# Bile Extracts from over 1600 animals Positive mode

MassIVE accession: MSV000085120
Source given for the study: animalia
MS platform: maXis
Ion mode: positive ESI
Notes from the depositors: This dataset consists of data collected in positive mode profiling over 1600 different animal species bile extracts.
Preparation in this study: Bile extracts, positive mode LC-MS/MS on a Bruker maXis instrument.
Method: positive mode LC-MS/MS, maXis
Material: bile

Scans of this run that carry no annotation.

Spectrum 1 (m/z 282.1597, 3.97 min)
-----
108.007:23
109.057:5
125.993:9
126.017:100
128.016:7
136.069:4
140.107:4
147.105:6
157.099:5
163.116:4
172.135:6
182.128:33
183.128:13
185.082:5
193.136:5
199.986:6
221.145:7
223.100:6
227.117:4
241.113:7
242.105:8
280.163:12
-----

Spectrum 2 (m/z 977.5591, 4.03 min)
-----
126.017:3
337.250:6
339.264:3
462.266:33
463.271:10
464.281:100
465.285:28
466.278:5
480.275:6
482.294:8
-----

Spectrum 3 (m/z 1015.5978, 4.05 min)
-----
337.249:15
338.254:4
462.265:100
463.268:28
464.279:80
465.284:23
466.283:6
480.276:46
481.279:14
482.290:18
483.296:5
498.287:24
499.291:6
500.299:5
516.297:9
522.283:4
-----

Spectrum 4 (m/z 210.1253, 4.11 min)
-----
103.049:10
104.055:2
107.041:2
120.076:29
121.077:5
137.107:2
138.097:2
141.057:2
142.068:2
155.076:3
165.064:2
167.071:6
168.083:3
180.148:2
182.097:4
183.097:3
191.144:1
192.069:1
194.019:2
200.104:7
208.108:4
210.125:100
-----

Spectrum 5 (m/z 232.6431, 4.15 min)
-----
95.081:5
105.065:13
107.078:7
108.006:22
119.079:11
126.018:100
128.016:9
131.081:9
133.099:9
135.113:7
145.097:10
147.112:13
159.112:14
161.128:17
173.133:10
175.145:5
177.125:5
185.128:5
187.145:9
199.146:10
201.162:13
213.162:5
-----

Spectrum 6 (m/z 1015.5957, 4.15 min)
-----
337.251:7
462.266:53
463.270:16
464.280:100
465.284:29
466.284:8
480.277:23
481.279:7
482.289:22
483.296:7
498.289:13
499.288:3
500.301:8
516.298:5
522.286:7
523.289:3
-----

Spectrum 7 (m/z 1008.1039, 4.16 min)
-----
462.266:18
463.266:5
464.282:100
465.284:36
466.282:17
467.286:10
468.283:5
480.277:16
481.278:4
482.291:46
483.297:14
484.296:8
485.290:4
498.288:17
499.289:5
500.303:20
501.308:8
516.297:13
522.285:22
523.287:5
999.600:11
1000.607:6
-----

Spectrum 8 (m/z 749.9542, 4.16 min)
-----
339.265:4
464.281:100
465.284:30
466.284:9
482.293:12
483.297:4
-----

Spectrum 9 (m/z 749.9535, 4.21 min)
-----
339.268:4
464.280:100
465.284:30
466.283:10
482.291:12
483.296:4
-----

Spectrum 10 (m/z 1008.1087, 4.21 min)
-----
462.265:14
464.281:100
465.284:34
466.280:22
467.283:13
468.278:4
480.276:13
481.278:4
482.293:47
483.294:16
484.290:6
485.293:4
498.291:16
500.302:22
501.305:6
504.279:4
516.300:7
522.283:28
523.287:8
999.604:11
1000.602:6
1001.612:4
-----

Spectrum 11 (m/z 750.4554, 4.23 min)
-----
339.266:4
464.281:100
465.284:30
466.284:10
482.293:11
483.297:3
-----

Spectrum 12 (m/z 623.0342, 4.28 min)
-----
269.936:5
287.946:4
289.941:7
290.929:5
291.938:5
331.950:12
351.959:10
353.950:5
393.969:23
413.977:15
415.974:14
455.987:20
457.983:8
475.993:23
477.989:38
478.982:5
500.315:18
501.320:5
540.006:100
541.009:11
558.016:32
623.032:94
-----

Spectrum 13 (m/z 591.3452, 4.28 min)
-----
126.017:1
175.141:1
199.148:1
208.057:1
210.145:1
217.156:3
250.177:1
342.169:1
420.331:1
465.339:1
466.197:1
466.330:19
467.261:1
467.332:7
468.335:1
512.349:1
545.336:1
589.325:1
591.346:100
-----

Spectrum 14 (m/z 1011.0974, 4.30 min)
-----
462.265:21
463.270:4
464.282:100
465.284:29
466.284:11
480.276:18
481.278:4
482.293:50
483.295:14
484.292:5
498.287:17
499.292:5
500.304:21
501.305:5
504.281:5
516.301:10
522.284:49
523.288:16
524.290:7
999.597:10
1000.609:7
1001.604:3
-----

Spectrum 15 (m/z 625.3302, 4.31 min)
-----
393.971:5
455.985:3
475.995:4
477.990:8
500.315:14
501.320:4
540.008:17
541.010:5
558.016:6
622.029:100
623.031:34
625.331:63
-----

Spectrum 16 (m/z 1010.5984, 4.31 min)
-----
462.265:19
463.266:3
464.281:100
465.284:29
466.282:8
480.277:15
481.285:3
482.290:45
483.298:12
484.287:5
498.288:14
499.294:3
500.302:21
501.307:4
504.269:5
516.298:9
522.284:46
523.287:15
524.286:5
999.616:10
1000.610:6
1001.608:3
-----

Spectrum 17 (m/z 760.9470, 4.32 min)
-----
148.000:3
337.250:3
339.265:4
462.268:12
463.274:3
464.282:100
465.285:29
466.282:12
480.274:5
482.292:14
483.291:3
486.264:20
487.274:4
498.279:3
500.312:5
504.277:20
505.270:5
521.432:4
522.283:41
523.290:15
524.282:5
-----

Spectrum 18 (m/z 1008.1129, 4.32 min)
-----
462.260:11
463.272:3
464.281:100
465.285:36
466.284:21
467.286:11
468.278:4
480.275:9
482.292:49
483.296:16
484.291:8
498.288:12
499.294:4
500.303:18
501.308:6
504.275:5
516.298:7
522.286:43
523.290:12
524.297:4
999.597:10
1000.599:6
-----

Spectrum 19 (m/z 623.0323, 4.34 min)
-----
125.987:5
289.942:6
290.927:4
331.952:13
351.962:10
353.953:6
373.965:4
393.970:22
395.968:5
413.976:15
415.971:15
416.958:5
455.986:21
457.981:7
475.994:22
477.990:40
478.985:5
500.315:4
540.006:100
541.007:12
558.018:37
623.032:100
-----

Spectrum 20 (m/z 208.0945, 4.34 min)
-----
103.043:6
120.075:100
121.078:8
136.096:4
142.061:5
149.106:6
165.133:4
168.074:5
169.070:3
182.082:3
183.083:6
190.129:3
191.148:3
193.142:4
-----

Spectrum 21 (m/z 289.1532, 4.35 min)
-----
118.062:9
130.058:13
132.077:15
142.060:5
144.078:8
146.056:33
147.058:6
158.076:6
159.089:100
160.076:9
160.093:9
169.069:6
170.054:16
171.061:5
184.068:9
187.085:20
188.067:64
189.071:11
201.100:30
202.098:5
227.151:5
282.033:4
-----

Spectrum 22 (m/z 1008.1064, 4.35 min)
-----
462.265:8
463.264:3
464.281:100
465.284:35
466.281:20
467.280:10
468.284:5
480.275:9
482.292:44
483.295:16
484.293:7
485.295:4
498.289:11
500.302:17
501.308:5
504.276:6
516.300:7
522.286:43
523.288:13
999.603:7
1000.611:5
-----

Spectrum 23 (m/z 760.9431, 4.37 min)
-----
147.999:3
462.264:8
464.281:100
465.284:31
466.284:10
480.272:5
482.287:12
483.296:4
486.263:18
487.265:5
504.274:17
505.274:5
522.285:45
523.287:11
524.281:4
-----

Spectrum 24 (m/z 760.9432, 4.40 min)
-----
462.264:9
463.271:3
464.280:100
465.284:30
466.287:10
480.270:6
482.289:15
483.295:5
486.265:16
487.265:5
500.307:4
504.274:22
505.275:7
522.283:42
523.289:13
524.281:4
-----

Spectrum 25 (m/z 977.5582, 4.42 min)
-----
126.018:3
335.235:5
339.266:3
353.245:10
460.251:5
464.281:91
465.285:26
466.284:7
478.261:100
479.264:29
480.265:8
482.290:10
-----

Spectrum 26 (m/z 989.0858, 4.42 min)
-----
464.281:100
465.284:28
466.283:9
478.261:49
479.263:16
480.260:5
482.292:40
483.296:12
484.295:3
500.303:14
501.304:4
-----

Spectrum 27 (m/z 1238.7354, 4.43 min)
-----
464.282:100
465.284:30
466.284:10
478.262:28
479.262:7
480.258:4
482.292:72
483.297:24
484.288:7
500.304:45
501.305:11
502.305:6
977.554:4
981.568:4
999.603:46
1000.609:28
1001.610:12
1002.605:4
-----

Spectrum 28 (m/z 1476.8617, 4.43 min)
-----
464.281:100
465.284:28
466.285:8
478.263:20
479.265:7
482.292:78
483.294:22
484.296:6
500.305:43
501.304:13
502.302:4
977.564:4
981.598:4
999.603:39
1000.606:25
1001.609:11
1002.619:4
-----

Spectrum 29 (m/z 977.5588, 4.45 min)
-----
335.235:5
353.245:10
354.249:4
460.251:6
464.281:88
465.283:25
466.285:7
478.260:100
479.264:29
480.261:8
482.293:9
-----

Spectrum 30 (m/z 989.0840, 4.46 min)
-----
464.281:100
465.285:28
466.282:10
478.261:54
479.264:15
480.264:6
482.291:38
483.295:13
484.296:4
500.304:15
501.306:4
-----
